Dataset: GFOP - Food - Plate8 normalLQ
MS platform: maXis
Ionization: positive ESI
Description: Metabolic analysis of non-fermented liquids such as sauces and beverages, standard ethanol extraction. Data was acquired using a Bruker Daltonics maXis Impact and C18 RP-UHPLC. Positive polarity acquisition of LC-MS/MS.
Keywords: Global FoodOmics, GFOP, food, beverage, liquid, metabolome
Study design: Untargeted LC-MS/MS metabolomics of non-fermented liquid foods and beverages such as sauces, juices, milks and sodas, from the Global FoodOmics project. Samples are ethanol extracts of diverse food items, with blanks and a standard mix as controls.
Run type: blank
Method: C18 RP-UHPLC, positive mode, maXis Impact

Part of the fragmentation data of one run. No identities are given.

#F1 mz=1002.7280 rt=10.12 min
mz 133.0871 abund 73
mz 177.1128 abund 40
mz 245.2264 abund 93
mz 263.2375 abund 140
mz 306.2782 abund 66
mz 307.2635 abund 999
mz 308.2672 abund 220
mz 309.2768 abund 59
mz 789.4468 abund 60
mz 1002.7207 abund 277

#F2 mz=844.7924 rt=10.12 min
mz 165.0913 abund 812
mz 166.0950 abund 101
mz 184.0740 abund 268
mz 245.2257 abund 108
mz 263.2377 abund 178
mz 307.2630 abund 687
mz 308.2677 abund 146
mz 416.4255 abund 999
mz 417.4287 abund 291
mz 844.7902 abund 344

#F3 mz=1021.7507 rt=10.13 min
mz 133.0864 abund 99
mz 177.1125 abund 47
mz 195.1218 abund 42
mz 245.2267 abund 68
mz 263.2380 abund 112
mz 307.2632 abund 999
mz 308.2667 abund 247
mz 309.2777 abund 76
mz 1019.7025 abund 39
mz 1020.0381 abund 45

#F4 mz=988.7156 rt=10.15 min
mz 133.0869 abund 109
mz 177.1125 abund 70
mz 245.2264 abund 80
mz 263.2379 abund 155
mz 264.2408 abund 45
mz 307.2635 abund 999
mz 308.2679 abund 239
mz 309.2763 abund 63
mz 745.4205 abund 90
mz 988.7092 abund 308

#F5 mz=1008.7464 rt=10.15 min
mz 133.0864 abund 115
mz 177.1124 abund 57
mz 245.2263 abund 78
mz 263.2373 abund 162
mz 307.2633 abund 999
mz 308.2668 abund 232
mz 309.2754 abund 58
mz 548.3574 abund 57
mz 789.4451 abund 175
mz 790.4510 abund 52

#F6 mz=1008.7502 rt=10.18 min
mz 133.0868 abund 118
mz 177.1123 abund 62
mz 245.2268 abund 98
mz 263.2369 abund 188
mz 307.2630 abund 999
mz 308.2675 abund 192
mz 309.2751 abund 60
mz 548.3541 abund 62
mz 789.4438 abund 138
mz 790.4484 abund 50

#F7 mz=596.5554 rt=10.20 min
mz 109.1021 abund 16
mz 165.0916 abund 160
mz 166.0936 abund 20
mz 177.0903 abund 68
mz 189.0873 abund 14
mz 330.2556 abund 528
mz 331.2628 abund 401
mz 332.2675 abund 100
mz 371.2955 abund 39
mz 596.5537 abund 999

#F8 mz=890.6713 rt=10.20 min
mz 133.0862 abund 151
mz 165.0914 abund 387
mz 245.2269 abund 173
mz 263.2373 abund 311
mz 307.2630 abund 999
mz 308.2670 abund 258
mz 613.3413 abund 286
mz 614.3440 abund 94
mz 657.3669 abund 300
mz 658.3705 abund 95

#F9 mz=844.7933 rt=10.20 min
mz 133.0871 abund 109
mz 165.0915 abund 720
mz 184.0739 abund 203
mz 245.2268 abund 125
mz 263.2366 abund 186
mz 307.2633 abund 718
mz 308.2676 abund 153
mz 416.4254 abund 999
mz 417.4279 abund 291
mz 844.7916 abund 295

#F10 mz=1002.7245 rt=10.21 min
mz 133.0873 abund 68
mz 177.1124 abund 41
mz 245.2270 abund 84
mz 263.2374 abund 146
mz 306.2793 abund 55
mz 307.2638 abund 999
mz 308.2664 abund 217
mz 309.2750 abund 47
mz 789.4419 abund 79
mz 1002.7217 abund 280

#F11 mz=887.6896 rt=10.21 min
mz 133.0866 abund 142
mz 165.0911 abund 357
mz 177.1127 abund 94
mz 245.2273 abund 185
mz 263.2375 abund 242
mz 307.2629 abund 999
mz 308.2669 abund 186
mz 613.3403 abund 247
mz 657.3683 abund 257
mz 658.3729 abund 68

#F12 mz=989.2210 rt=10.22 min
mz 89.0603 abund 45
mz 133.0863 abund 132
mz 177.1115 abund 49
mz 245.2263 abund 90
mz 263.2372 abund 162
mz 307.2638 abund 999
mz 308.2675 abund 207
mz 309.2774 abund 56
mz 745.4209 abund 67
mz 989.2124 abund 359

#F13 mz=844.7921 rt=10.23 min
mz 165.0913 abund 883
mz 184.0737 abund 176
mz 245.2259 abund 133
mz 263.2384 abund 175
mz 307.2633 abund 794
mz 308.2675 abund 181
mz 399.4005 abund 108
mz 416.4250 abund 999
mz 417.4294 abund 279
mz 844.7899 abund 288

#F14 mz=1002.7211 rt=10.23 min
mz 133.0868 abund 77
mz 177.1121 abund 41
mz 245.2265 abund 89
mz 263.2371 abund 138
mz 306.2794 abund 51
mz 307.2634 abund 999
mz 308.2676 abund 239
mz 309.2752 abund 56
mz 789.4454 abund 66
mz 1002.7222 abund 275

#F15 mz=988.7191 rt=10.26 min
mz 133.0868 abund 135
mz 177.1139 abund 60
mz 245.2260 abund 89
mz 263.2379 abund 164
mz 307.2636 abund 999
mz 308.2668 abund 220
mz 309.2762 abund 70
mz 745.4207 abund 109
mz 789.4463 abund 41
mz 988.7106 abund 282

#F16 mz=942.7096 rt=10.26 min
mz 133.0865 abund 149
mz 165.0918 abund 246
mz 191.1386 abund 100
mz 245.2266 abund 93
mz 263.2378 abund 209
mz 307.2637 abund 999
mz 308.2679 abund 179
mz 516.4422 abund 337
mz 517.4483 abund 90
mz 613.3411 abund 85

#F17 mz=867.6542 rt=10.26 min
mz 133.0864 abund 176
mz 165.0911 abund 578
mz 263.2363 abund 178
mz 307.2636 abund 999
mz 308.2669 abund 225
mz 436.4529 abund 304
mz 613.3397 abund 131
mz 863.7115 abund 121
mz 864.7136 abund 166
mz 865.6402 abund 153

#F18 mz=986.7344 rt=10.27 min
mz 89.0602 abund 39
mz 133.0871 abund 111
mz 177.1129 abund 65
mz 245.2263 abund 78
mz 263.2382 abund 142
mz 281.2476 abund 33
mz 307.2634 abund 999
mz 308.2667 abund 227
mz 309.2744 abund 55
mz 745.4211 abund 88

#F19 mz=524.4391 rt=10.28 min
mz 88.0767 abund 39
mz 137.0958 abund 30
mz 148.0968 abund 42
mz 165.0912 abund 999
mz 166.0948 abund 109
mz 177.0907 abund 19
mz 191.1391 abund 948
mz 192.1427 abund 119
mz 205.1200 abund 33
mz 522.5989 abund 56

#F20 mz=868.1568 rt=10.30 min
mz 133.0874 abund 196
mz 165.0914 abund 522
mz 245.2269 abund 97
mz 263.2367 abund 165
mz 307.2632 abund 999
mz 308.2668 abund 230
mz 436.4513 abund 242
mz 613.3422 abund 136
mz 864.7132 abund 118
mz 865.6394 abund 178

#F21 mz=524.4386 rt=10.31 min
mz 88.0768 abund 39
mz 100.0753 abund 17
mz 137.0951 abund 19
mz 148.0969 abund 26
mz 165.0917 abund 999
mz 166.0953 abund 107
mz 191.1394 abund 930
mz 192.1418 abund 111
mz 205.1221 abund 32
mz 522.5978 abund 70

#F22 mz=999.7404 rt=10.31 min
mz 89.0607 abund 33
mz 133.0864 abund 78
mz 177.1132 abund 40
mz 245.2273 abund 77
mz 263.2368 abund 121
mz 307.2633 abund 999
mz 308.2662 abund 224
mz 309.2757 abund 52
mz 351.2889 abund 35
mz 789.4441 abund 37

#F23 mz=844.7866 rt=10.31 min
mz 133.0863 abund 139
mz 165.0916 abund 879
mz 184.0739 abund 173
mz 245.2264 abund 117
mz 263.2383 abund 183
mz 307.2634 abund 839
mz 308.2664 abund 191
mz 416.4257 abund 999
mz 417.4295 abund 320
mz 844.7919 abund 310

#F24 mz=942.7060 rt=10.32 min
mz 133.0864 abund 165
mz 165.0920 abund 237
mz 191.1397 abund 106
mz 245.2262 abund 111
mz 263.2372 abund 199
mz 307.2635 abund 999
mz 308.2664 abund 244
mz 516.4418 abund 344
mz 613.3403 abund 111
mz 657.3676 abund 85

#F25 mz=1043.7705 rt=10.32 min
mz 133.0865 abund 122
mz 177.1137 abund 61
mz 191.1393 abund 62
mz 195.1224 abund 40
mz 239.1486 abund 41
mz 245.2251 abund 41
mz 263.2364 abund 112
mz 307.2639 abund 999
mz 308.2665 abund 236
mz 309.2762 abund 68

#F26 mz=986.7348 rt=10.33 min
mz 89.0612 abund 44
mz 109.1025 abund 31
mz 133.0867 abund 135
mz 177.1126 abund 70
mz 245.2256 abund 68
mz 263.2379 abund 160
mz 307.2634 abund 999
mz 308.2677 abund 212
mz 309.2768 abund 50
mz 745.4194 abund 69

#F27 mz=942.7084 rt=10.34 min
mz 133.0861 abund 150
mz 165.0909 abund 227
mz 191.1397 abund 92
mz 245.2267 abund 99
mz 263.2369 abund 187
mz 307.2634 abund 999
mz 308.2656 abund 222
mz 309.2778 abund 87
mz 516.4402 abund 277
mz 517.4460 abund 97

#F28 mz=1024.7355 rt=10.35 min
mz 89.0605 abund 39
mz 133.0866 abund 95
mz 177.1111 abund 44
mz 195.1231 abund 46
mz 245.2264 abund 75
mz 263.2376 abund 129
mz 307.2632 abund 999
mz 308.2671 abund 251
mz 309.2767 abund 72
mz 1024.7362 abund 269

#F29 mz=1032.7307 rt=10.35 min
mz 133.0872 abund 105
mz 177.1125 abund 70
mz 245.2265 abund 74
mz 263.2364 abund 133
mz 283.1753 abund 34
mz 307.2633 abund 999
mz 308.2672 abund 223
mz 309.2754 abund 81
mz 833.4732 abund 71
mz 1032.7382 abund 212

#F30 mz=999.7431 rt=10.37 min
mz 89.0616 abund 24
mz 133.0860 abund 68
mz 177.1128 abund 42
mz 245.2266 abund 78
mz 263.2369 abund 127
mz 307.2637 abund 999
mz 308.2674 abund 212
mz 309.2760 abund 67
mz 351.2875 abund 32
mz 789.4445 abund 37

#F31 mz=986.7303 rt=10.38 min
mz 133.0863 abund 114
mz 177.1126 abund 56
mz 195.1234 abund 36
mz 245.2267 abund 91
mz 263.2367 abund 156
mz 307.2638 abund 999
mz 308.2675 abund 191
mz 309.2750 abund 59
mz 745.4200 abund 92
mz 746.4227 abund 35

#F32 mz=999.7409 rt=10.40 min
mz 133.0870 abund 76
mz 177.1135 abund 43
mz 245.2268 abund 81
mz 263.2372 abund 123
mz 264.2411 abund 35
mz 289.2513 abund 30
mz 307.2634 abund 999
mz 308.2674 abund 213
mz 309.2762 abund 57
mz 789.4462 abund 41

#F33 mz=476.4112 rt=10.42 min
mz 165.0560 abund 55
mz 165.0906 abund 999
mz 166.0941 abund 141
mz 167.0696 abund 450
mz 168.0760 abund 46
mz 193.0851 abund 59
mz 205.1229 abund 89
mz 207.1042 abund 47
mz 431.3515 abund 276
mz 432.3621 abund 84

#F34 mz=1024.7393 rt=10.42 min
mz 133.0865 abund 122
mz 177.1127 abund 49
mz 195.1235 abund 35
mz 245.2265 abund 74
mz 263.2371 abund 126
mz 307.2634 abund 999
mz 308.2661 abund 238
mz 309.2776 abund 80
mz 833.4719 abund 38
mz 1024.7321 abund 271

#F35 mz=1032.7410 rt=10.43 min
mz 133.0868 abund 105
mz 177.1118 abund 74
mz 239.1490 abund 46
mz 245.2255 abund 72
mz 263.2368 abund 121
mz 307.2630 abund 999
mz 308.2669 abund 229
mz 309.2753 abund 85
mz 833.4760 abund 67
mz 1032.7355 abund 153

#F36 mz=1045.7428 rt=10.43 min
mz 133.0872 abund 129
mz 177.1113 abund 48
mz 191.1395 abund 61
mz 239.1494 abund 58
mz 245.2267 abund 62
mz 263.2367 abund 96
mz 307.2639 abund 999
mz 308.2666 abund 241
mz 309.2764 abund 101
mz 1045.7454 abund 159

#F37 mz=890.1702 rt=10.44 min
mz 133.0876 abund 151
mz 165.0915 abund 257
mz 245.2267 abund 177
mz 263.2373 abund 287
mz 307.2632 abund 999
mz 308.2670 abund 213
mz 613.3413 abund 324
mz 614.3471 abund 78
mz 657.3673 abund 308
mz 658.3723 abund 92

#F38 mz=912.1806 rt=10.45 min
mz 133.0860 abund 145
mz 165.0912 abund 69
mz 177.1125 abund 78
mz 245.2271 abund 127
mz 263.2366 abund 249
mz 307.2632 abund 999
mz 308.2673 abund 222
mz 488.4500 abund 91
mz 657.3662 abund 177
mz 701.3917 abund 138

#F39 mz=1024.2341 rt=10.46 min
mz 133.0866 abund 104
mz 177.1130 abund 44
mz 195.1221 abund 40
mz 239.1494 abund 40
mz 245.2267 abund 61
mz 263.2371 abund 110
mz 307.2631 abund 999
mz 308.2665 abund 237
mz 309.2756 abund 88
mz 1024.2323 abund 350

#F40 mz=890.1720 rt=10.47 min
mz 133.0871 abund 158
mz 165.0913 abund 280
mz 177.1120 abund 88
mz 245.2267 abund 199
mz 263.2368 abund 340
mz 307.2634 abund 999
mz 308.2661 abund 215
mz 613.3404 abund 261
mz 657.3686 abund 331
mz 658.3716 abund 111

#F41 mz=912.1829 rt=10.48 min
mz 133.0863 abund 130
mz 165.0916 abund 77
mz 177.1117 abund 87
mz 245.2266 abund 171
mz 263.2370 abund 260
mz 307.2633 abund 999
mz 308.2665 abund 244
mz 488.4452 abund 83
mz 657.3660 abund 211
mz 701.3911 abund 145

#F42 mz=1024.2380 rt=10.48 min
mz 133.0865 abund 103
mz 177.1127 abund 44
mz 195.1223 abund 51
mz 239.1503 abund 42
mz 245.2255 abund 66
mz 263.2370 abund 101
mz 307.2634 abund 999
mz 308.2668 abund 215
mz 309.2768 abund 80
mz 1024.2333 abund 301

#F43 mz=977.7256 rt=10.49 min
mz 133.0863 abund 97
mz 165.0918 abund 97
mz 177.1109 abund 57
mz 245.2268 abund 67
mz 263.2384 abund 120
mz 307.2635 abund 999
mz 308.2668 abund 215
mz 309.2748 abund 66
mz 546.4520 abund 211
mz 547.4534 abund 75

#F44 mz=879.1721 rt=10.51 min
mz 133.0861 abund 177
mz 165.0912 abund 127
mz 177.1129 abund 107
mz 245.2269 abund 88
mz 263.2373 abund 136
mz 307.2639 abund 999
mz 308.2669 abund 200
mz 309.2758 abund 67
mz 877.2624 abund 81
mz 877.6008 abund 73

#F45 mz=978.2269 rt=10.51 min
mz 133.0868 abund 102
mz 165.0916 abund 122
mz 245.2262 abund 97
mz 263.2370 abund 132
mz 307.2629 abund 999
mz 308.2671 abund 205
mz 309.2757 abund 61
mz 546.4517 abund 210
mz 547.4564 abund 72
mz 974.8215 abund 62

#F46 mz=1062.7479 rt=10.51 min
mz 133.0857 abund 138
mz 177.1133 abund 64
mz 195.1228 abund 44
mz 239.1498 abund 62
mz 245.2259 abund 66
mz 263.2364 abund 88
mz 307.2632 abund 999
mz 308.2670 abund 209
mz 309.2764 abund 73
mz 1060.7502 abund 60

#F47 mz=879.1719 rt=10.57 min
mz 133.0864 abund 185
mz 165.0913 abund 135
mz 177.1123 abund 99
mz 245.2257 abund 101
mz 263.2368 abund 149
mz 307.2632 abund 999
mz 308.2664 abund 243
mz 453.3345 abund 70
mz 877.2672 abund 65
mz 877.6051 abund 68

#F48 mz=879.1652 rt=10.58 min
mz 133.0866 abund 179
mz 165.0919 abund 150
mz 177.1133 abund 102
mz 195.1223 abund 62
mz 245.2254 abund 82
mz 263.2374 abund 135
mz 307.2634 abund 999
mz 308.2671 abund 216
mz 453.3354 abund 64
mz 877.6067 abund 65

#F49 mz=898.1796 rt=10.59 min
mz 133.0868 abund 145
mz 165.0912 abund 181
mz 177.1129 abund 91
mz 245.2270 abund 137
mz 263.2368 abund 219
mz 307.2634 abund 999
mz 308.2675 abund 208
mz 525.2899 abund 72
mz 613.3401 abund 128
mz 657.3665 abund 150

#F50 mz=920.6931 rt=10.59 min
mz 133.0867 abund 129
mz 165.0913 abund 102
mz 245.2279 abund 132
mz 263.2370 abund 226
mz 307.2633 abund 999
mz 308.2670 abund 199
mz 488.4463 abund 123
mz 569.3166 abund 84
mz 657.3682 abund 102
mz 701.3930 abund 95

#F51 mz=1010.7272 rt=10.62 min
mz 133.0863 abund 107
mz 177.1117 abund 49
mz 195.1227 abund 48
mz 245.2267 abund 80
mz 263.2368 abund 112
mz 307.2635 abund 999
mz 308.2671 abund 224
mz 309.2733 abund 57
mz 789.4453 abund 102
mz 1010.7235 abund 366

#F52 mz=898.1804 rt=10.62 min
mz 133.0865 abund 153
mz 165.0908 abund 184
mz 177.1126 abund 85
mz 245.2265 abund 138
mz 263.2362 abund 251
mz 307.2635 abund 999
mz 308.2661 abund 223
mz 525.2883 abund 66
mz 613.3417 abund 103
mz 657.3666 abund 152

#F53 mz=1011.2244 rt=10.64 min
mz 133.0868 abund 108
mz 195.1236 abund 48
mz 239.1493 abund 45
mz 245.2269 abund 63
mz 263.2372 abund 136
mz 307.2638 abund 999
mz 308.2675 abund 215
mz 309.2757 abund 60
mz 789.4453 abund 104
mz 1011.2247 abund 366

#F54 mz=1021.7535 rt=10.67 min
mz 133.0865 abund 102
mz 177.1115 abund 61
mz 195.1233 abund 45
mz 239.1490 abund 47
mz 245.2266 abund 80
mz 263.2372 abund 98
mz 307.2634 abund 999
mz 308.2664 abund 245
mz 309.2775 abund 67
mz 1020.0382 abund 44

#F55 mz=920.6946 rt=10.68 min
mz 133.0863 abund 178
mz 165.0910 abund 113
mz 245.2280 abund 122
mz 263.2371 abund 198
mz 307.2632 abund 999
mz 308.2668 abund 225
mz 488.4464 abund 94
mz 569.3168 abund 99
mz 657.3655 abund 109
mz 701.3942 abund 72

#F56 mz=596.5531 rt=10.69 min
mz 165.0925 abund 121
mz 166.0965 abund 27
mz 177.0904 abund 33
mz 191.1082 abund 19
mz 330.2550 abund 504
mz 331.2615 abund 426
mz 332.2697 abund 86
mz 333.2723 abund 17
mz 371.2919 abund 26
mz 596.5534 abund 999

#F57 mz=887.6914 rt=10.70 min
mz 133.0864 abund 162
mz 165.0908 abund 195
mz 245.2263 abund 179
mz 263.2372 abund 292
mz 307.2635 abund 999
mz 308.2676 abund 230
mz 613.3404 abund 270
mz 614.3442 abund 84
mz 657.3664 abund 317
mz 658.3721 abund 88

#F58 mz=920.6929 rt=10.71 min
mz 133.0869 abund 161
mz 165.0914 abund 114
mz 245.2262 abund 115
mz 263.2368 abund 212
mz 307.2629 abund 999
mz 308.2682 abund 219
mz 488.4477 abund 125
mz 569.3152 abund 86
mz 657.3685 abund 99
mz 701.3946 abund 73

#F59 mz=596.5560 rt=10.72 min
mz 165.0923 abund 188
mz 166.0959 abund 20
mz 177.0905 abund 49
mz 191.1080 abund 19
mz 330.2559 abund 634
mz 331.2615 abund 463
mz 332.2662 abund 121
mz 333.2684 abund 31
mz 371.2912 abund 36
mz 596.5536 abund 999

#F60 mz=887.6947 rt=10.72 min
mz 133.0865 abund 145
mz 165.0914 abund 163
mz 245.2263 abund 184
mz 263.2370 abund 300
mz 307.2632 abund 999
mz 308.2672 abund 236
mz 613.3408 abund 289
mz 614.3450 abund 83
mz 657.3670 abund 355
mz 658.3702 abund 109
